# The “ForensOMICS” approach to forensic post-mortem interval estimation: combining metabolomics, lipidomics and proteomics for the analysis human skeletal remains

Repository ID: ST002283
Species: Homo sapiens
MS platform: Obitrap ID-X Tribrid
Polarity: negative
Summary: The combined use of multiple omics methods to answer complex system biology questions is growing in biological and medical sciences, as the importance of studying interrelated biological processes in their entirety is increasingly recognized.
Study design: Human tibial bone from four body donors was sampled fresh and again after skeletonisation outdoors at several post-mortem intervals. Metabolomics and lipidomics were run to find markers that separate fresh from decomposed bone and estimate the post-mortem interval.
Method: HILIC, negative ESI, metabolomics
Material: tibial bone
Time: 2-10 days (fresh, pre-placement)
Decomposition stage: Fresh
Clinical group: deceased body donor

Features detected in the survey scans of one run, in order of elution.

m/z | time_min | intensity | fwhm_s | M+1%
394.261 | 11.79 | 9.0e4 | 22 | -
712.836 | 11.79 | 7.8e4 | 54 | -
442.892 | 11.79 | 7.3e4 | 62 | -
576.861 | 11.80 | 1.7e5 | 65 | -
945.644 | 11.80 | 6.9e4 | 18 | 63
638.831 | 11.80 | 6.5e4 | 62 | -
827.583 | 11.80 | 6.4e4 | 15 | 59
560.884 | 11.80 | 5.6e4 | 64 | -
979.758 | 11.80 | 5.0e4 | 11 | 55
894.649 | 11.80 | 4.9e4 | 14 | -
867.631 | 11.81 | 2.2e5 | 15 | 70
909.677 | 11.81 | 1.1e5 | 14 | -
870.631 | 11.81 | 7.9e4 | 15 | -
774.805 | 11.81 | 4.7e4 | 16 | -
977.757 | 11.82 | 6.6e4 | 11 | -
702.807 | 11.82 | 5.5e4 | 24 | -
912.678 | 11.82 | 4.2e4 | 14 | 52
566.832 | 11.83 | 6.9e4 | 59 | -
726.384 | 11.83 | 4.7e4 | 65 | -
374.905 | 11.85 | 6.8e4 | 65 | -
706.818 | 11.85 | 5.5e4 | 59 | -
578.866 | 11.85 | 4.1e4 | 26 | -
634.820 | 11.86 | 6.1e4 | 58 | -
508.874 | 11.87 | 2.1e5 | 73 | -
436.875 | 11.87 | 1.2e5 | 65 | -
412.121 | 11.88 | 5.7e4 | 69 | -
384.933 | 12.10 | 1.5e5 | 95 | -
780.742 | 12.10 | 4.7e4 | 6 | 48
514.891 | 12.12 | 2.3e5 | 19 | -
650.865 | 12.15 | 8.6e4 | 16 | -
362.871 | 12.15 | 4.1e4 | 19 | -
574.846 | 12.15 | 4.0e4 | 16 | -
576.861 | 12.16 | 1.8e5 | 18 | 13
452.920 | 12.16 | 1.3e5 | 21 | 12
442.892 | 12.16 | 8.0e4 | 18 | -
520.908 | 12.16 | 8.0e4 | 17 | -
566.832 | 12.16 | 7.8e4 | 17 | -
638.831 | 12.16 | 6.8e4 | 16 | -
458.860 | 12.16 | 4.4e4 | 101 | -
494.833 | 12.17 | 4.6e4 | 15 | -
430.858 | 12.20 | 6.8e4 | 19 | -
510.879 | 12.20 | 6.1e4 | 16 | -
718.853 | 12.20 | 5.9e4 | 15 | -
578.866 | 12.20 | 4.4e4 | 16 | -
426.846 | 12.20 | 4.3e4 | 18 | -
754.547 | 12.20 | 4.0e4 | 13 | -
712.836 | 12.21 | 8.0e4 | 15 | -
634.820 | 12.21 | 6.0e4 | 16 | -
648.368 | 12.21 | 5.9e4 | 14 | -
370.885 | 12.21 | 5.7e4 | 20 | -
438.872 | 12.21 | 4.0e4 | 19 | -
498.845 | 12.22 | 7.3e4 | 18 | -
640.836 | 12.22 | 6.7e4 | 16 | 17
570.844 | 12.22 | 6.4e4 | 20 | -
530.368 | 12.22 | 4.9e4 | 16 | -
708.823 | 12.22 | 4.8e4 | 14 | -
411.268 | 12.22 | 4.7e4 | 16 | -
481.329 | 12.23 | 1.8e5 | 14 | 30
559.344 | 12.23 | 1.2e5 | 17 | 37
978.760 | 12.23 | 5.5e4 | 12 | -
894.649 | 12.23 | 5.2e4 | 13 | 79
370.242 | 12.23 | 5.1e4 | 16 | -
726.384 | 12.23 | 4.5e4 | 15 | 48
795.592 | 12.24 | 1.1e5 | 14 | -
508.347 | 12.24 | 6.2e4 | 14 | -
873.607 | 12.24 | 6.0e4 | 15 | 62
945.645 | 12.24 | 5.7e4 | 13 | -
912.678 | 12.24 | 4.7e4 | 12 | -
869.630 | 12.25 | 1.6e5 | 14 | 56
825.584 | 12.25 | 1.0e5 | 14 | -
827.583 | 12.25 | 6.5e4 | 13 | 47
797.591 | 12.25 | 6.2e4 | 15 | 44
776.810 | 12.25 | 4.0e4 | 13 | -
368.245 | 12.27 | 1.2e5 | 16 | -
394.261 | 12.27 | 7.6e4 | 15 | 24
439.281 | 12.27 | 6.8e4 | 14 | 34
560.884 | 12.27 | 5.5e4 | 16 | -
562.820 | 12.27 | 4.4e4 | 16 | -
582.878 | 12.28 | 1.6e5 | 17 | 12
909.677 | 12.28 | 1.2e5 | 13 | 72
483.326 | 12.28 | 7.6e4 | 13 | -
796.594 | 12.28 | 7.0e4 | 15 | -
753.545 | 12.28 | 6.8e4 | 13 | -
826.586 | 12.28 | 6.5e4 | 13 | -
977.757 | 12.28 | 6.1e4 | 13 | -
706.818 | 12.28 | 5.6e4 | 16 | -
702.807 | 12.28 | 5.1e4 | 15 | -
946.648 | 12.28 | 4.1e4 | 14 | -
979.759 | 12.28 | 4.1e4 | 9 | 59
368.888 | 12.29 | 1.4e5 | 21 | -
644.848 | 12.29 | 1.3e5 | 16 | -
492.897 | 12.29 | 5.6e4 | 19 | -
780.823 | 12.29 | 4.1e4 | 15 | -
684.337 | 12.29 | 4.0e4 | 3 | -
504.862 | 12.30 | 1.2e5 | 17 | 11
572.849 | 12.30 | 9.1e4 | 16 | -
588.895 | 12.30 | 4.9e4 | 17 | -
436.875 | 12.31 | 1.3e5 | 19 | -
374.905 | 12.31 | 8.0e4 | 19 | -
901.746 | 12.39 | 5.5e4 | 6 | 71
927.762 | 12.43 | 4.5e4 | 6 | 65
780.823 | 12.56 | 4.3e4 | 17 | -
508.874 | 12.57 | 2.1e5 | 19 | -
644.848 | 12.58 | 1.3e5 | 17 | -
492.897 | 12.59 | 5.3e4 | 19 | -
582.878 | 12.60 | 1.6e5 | 18 | -
384.933 | 12.61 | 1.6e5 | 20 | -
368.888 | 12.62 | 1.5e5 | 20 | 7
566.832 | 12.62 | 8.2e4 | 18 | -
374.905 | 12.62 | 7.9e4 | 19 | -
520.908 | 12.62 | 7.8e4 | 18 | 12
494.833 | 12.62 | 4.2e4 | 18 | -
430.858 | 12.63 | 6.9e4 | 19 | -
412.121 | 12.63 | 5.5e4 | 19 | 28
426.846 | 12.63 | 3.9e4 | 18 | -
514.891 | 12.64 | 2.4e5 | 19 | -
576.861 | 12.64 | 1.7e5 | 18 | -
638.831 | 12.64 | 7.3e4 | 17 | -
570.843 | 12.64 | 7.0e4 | 19 | -
424.909 | 12.64 | 5.8e4 | 21 | 30
506.859 | 12.64 | 4.6e4 | 17 | -
708.824 | 12.66 | 4.7e4 | 16 | -
502.857 | 12.66 | 4.6e4 | 20 | -
640.836 | 12.67 | 6.9e4 | 17 | -
442.892 | 12.69 | 8.5e4 | 18 | -
706.818 | 12.69 | 5.7e4 | 17 | -
504.862 | 12.70 | 1.3e5 | 18 | -
650.865 | 12.70 | 9.9e4 | 17 | 16
394.261 | 12.70 | 8.5e4 | 17 | -
498.845 | 12.70 | 8.1e4 | 18 | -
508.347 | 12.70 | 7.1e4 | 15 | -
648.368 | 12.70 | 6.8e4 | 16 | 42
718.853 | 12.70 | 6.0e4 | 16 | -
702.807 | 12.70 | 5.6e4 | 17 | -
509.350 | 12.70 | 4.1e4 | 8 | -
517.298 | 12.70 | 6.1e4 | 18 | -
368.081 | 12.70 | 6.0e4 | 19 | 21
530.368 | 12.70 | 4.7e4 | 16 | -
1091.844 | 12.70 | 4.3e4 | 6 | 74
452.921 | 12.71 | 1.2e5 | 20 | -
572.849 | 12.71 | 1.1e5 | 17 | 12
765.576 | 12.71 | 6.1e4 | 19 | 40
411.268 | 12.71 | 5.4e4 | 14 | -
568.833 | 12.71 | 4.3e4 | 17 | -
562.820 | 12.71 | 4.1e4 | 17 | -
874.610 | 12.71 | 4.1e4 | 5 | -
481.329 | 12.72 | 2.3e5 | 11 | 34
795.592 | 12.72 | 1.2e5 | 9 | 54
945.646 | 12.72 | 1.0e5 | 9 | 59
977.758 | 12.72 | 1.0e5 | 7 | 78
439.282 | 12.72 | 9.1e4 | 9 | -
753.545 | 12.72 | 8.4e4 | 9 | 56
659.399 | 12.72 | 7.3e4 | 18 | 39
634.820 | 12.72 | 6.7e4 | 17 | -
894.649 | 12.72 | 6.3e4 | 8 | 80
726.384 | 12.72 | 5.4e4 | 8 | 44
987.693 | 12.72 | 4.4e4 | 8 | 92
1078.837 | 12.72 | 4.3e4 | 6 | -
606.322 | 12.72 | 4.1e4 | 13 | -
936.697 | 12.72 | 4.1e4 | 8 | -
909.677 | 12.73 | 1.8e5 | 8 | 76
559.344 | 12.73 | 1.6e5 | 17 | 37
578.866 | 12.73 | 5.3e4 | 17 | -
560.884 | 12.73 | 4.5e4 | 17 | -
510.879 | 12.74 | 6.7e4 | 18 | -
873.607 | 12.74 | 5.1e4 | 8 | -
409.289 | 12.74 | 4.0e4 | 10 | -
712.836 | 12.75 | 7.9e4 | 17 | -
370.885 | 12.75 | 5.0e4 | 20 | -
588.895 | 12.75 | 4.9e4 | 17 | -
436.875 | 12.76 | 1.3e5 | 19 | -
438.872 | 12.76 | 4.8e4 | 18 | -
929.777 | 12.85 | 4.9e4 | 5 | -
903.762 | 12.87 | 4.3e4 | 4 | 66
359.261 | 12.90 | 5.9e4 | 15 | 18
945.645 | 13.04 | 7.7e4 | 11 | 68
894.650 | 13.04 | 6.1e4 | 15 | 80
774.805 | 13.04 | 4.0e4 | 20 | -
439.282 | 13.15 | 1.1e5 | 18 | -
648.368 | 13.17 | 6.9e4 | 21 | 51
409.289 | 13.17 | 5.6e4 | 18 | -
909.677 | 13.18 | 2.3e5 | 18 | 73
979.672 | 13.18 | 1.0e5 | 43 | -
753.545 | 13.18 | 8.8e4 | 18 | -
987.693 | 13.18 | 7.1e4 | 15 | 69
873.607 | 13.18 | 6.8e4 | 16 | -
831.560 | 13.18 | 5.8e4 | 14 | -
936.696 | 13.18 | 5.8e4 | 11 | 79
1049.796 | 13.18 | 5.7e4 | 9 | 78
977.757 | 13.19 | 1.4e5 | 15 | 76
1093.844 | 13.19 | 4.5e4 | 10 | 70
795.592 | 13.20 | 1.2e5 | 18 | 64
411.268 | 13.20 | 5.8e4 | 19 | -
508.347 | 13.21 | 8.8e4 | 18 | -
755.544 | 13.21 | 5.7e4 | 18 | 51
980.760 | 13.21 | 4.8e4 | 16 | 47
874.610 | 13.21 | 4.3e4 | 11 | -
1091.844 | 13.24 | 5.4e4 | 16 | 106
754.547 | 13.25 | 5.2e4 | 18 | -
770.794 | 13.25 | 4.6e4 | 20 | -
726.384 | 13.25 | 4.5e4 | 22 | -
923.709 | 13.44 | 5.5e4 | 53 | -
913.677 | 13.55 | 4.7e4 | 26 | -
936.696 | 13.58 | 5.9e4 | 23 | 83
910.680 | 13.59 | 1.7e5 | 23 | -
912.678 | 13.59 | 1.1e5 | 22 | -
911.677 | 13.63 | 1.8e5 | 24 | -
987.693 | 13.67 | 7.0e4 | 22 | -
988.695 | 13.70 | 5.8e4 | 22 | -
1077.834 | 13.72 | 5.8e4 | 45 | -
473.253 | 13.82 | 4.0e4 | 5 | -
988.789 | 13.87 | 1.7e5 | 62 | -
978.760 | 13.88 | 1.5e5 | 58 | -
626.790 | 13.88 | 4.2e4 | 13 | -
990.791 | 13.94 | 4.0e4 | 31 | -
980.759 | 13.96 | 6.7e4 | 58 | -
1078.837 | 13.97 | 4.6e4 | 32 | -
979.758 | 13.99 | 1.3e5 | 56 | -
989.790 | 14.00 | 9.4e4 | 60 | -
987.786 | 14.01 | 2.3e5 | 65 | -
977.757 | 14.08 | 1.7e5 | 61 | -
1119.880 | 14.23 | 9.2e4 | 53 | -
1120.884 | 14.32 | 6.5e4 | 68 | -
1111.854 | 14.38 | 4.4e4 | 20 | -
1109.854 | 14.38 | 4.3e4 | 49 | -
